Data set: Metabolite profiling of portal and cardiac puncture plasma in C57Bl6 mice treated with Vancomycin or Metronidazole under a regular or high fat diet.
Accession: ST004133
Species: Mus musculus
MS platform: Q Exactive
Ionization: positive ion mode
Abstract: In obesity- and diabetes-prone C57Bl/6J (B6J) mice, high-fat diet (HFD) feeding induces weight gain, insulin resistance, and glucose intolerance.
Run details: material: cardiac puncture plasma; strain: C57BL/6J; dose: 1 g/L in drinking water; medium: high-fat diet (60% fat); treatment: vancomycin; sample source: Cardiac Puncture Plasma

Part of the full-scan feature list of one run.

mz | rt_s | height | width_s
158.026 | 21 | 5.4e6 | 1
214.088 | 21 | 4.9e7 | 3
201.231 | 21 | 2.2e7 | 2
169.169 | 21 | 1.3e7 | 1
173.200 | 21 | 9.5e6 | 2
167.153 | 21 | 4.4e6 | 1
139.122 | 21 | 3.7e6 | 2
74.096 | 21 | 7.3e7 | 1
145.169 | 21 | 7.6e6 | 2
102.127 | 22 | 6.3e7 | 2
74.096 | 24 | 2.5e7 | 1
102.127 | 25 | 1.1e7 | 2
102.127 | 28 | 6.0e6 | 3
74.096 | 28 | 1.1e7 | 2
74.096 | 30 | 7.9e6 | 3
74.096 | 33 | 5.7e6 | 7
265.001 | 72 | 5.2e6 | 6
714.612 | 90 | 4.7e6 | 7
370.352 | 91 | 1.2e7 | 7
369.349 | 92 | 4.0e7 | 7
690.612 | 92 | 1.1e7 | 7
663.448 | 93 | 4.3e6 | 5
654.327 | 95 | 8.3e6 | 6
429.370 | 95 | 1.3e7 | 4
530.366 | 98 | 1.2e7 | 3
484.251 | 98 | 6.5e6 | 3
776.508 | 98 | 3.3e6 | 3
369.349 | 101 | 5.3e7 | 3
548.376 | 102 | 2.9e7 | 4
462.303 | 102 | 1.5e7 | 4
445.277 | 102 | 1.5e7 | 4
531.350 | 102 | 8.6e6 | 4
513.339 | 102 | 3.5e6 | 4
427.266 | 102 | 3.7e6 | 4
390.269 | 102 | 3.3e6 | 3
371.255 | 103 | 7.1e6 | 3
389.266 | 103 | 1.1e7 | 3
534.361 | 103 | 6.6e6 | 4
520.345 | 103 | 4.2e7 | 3
460.287 | 103 | 9.6e6 | 4
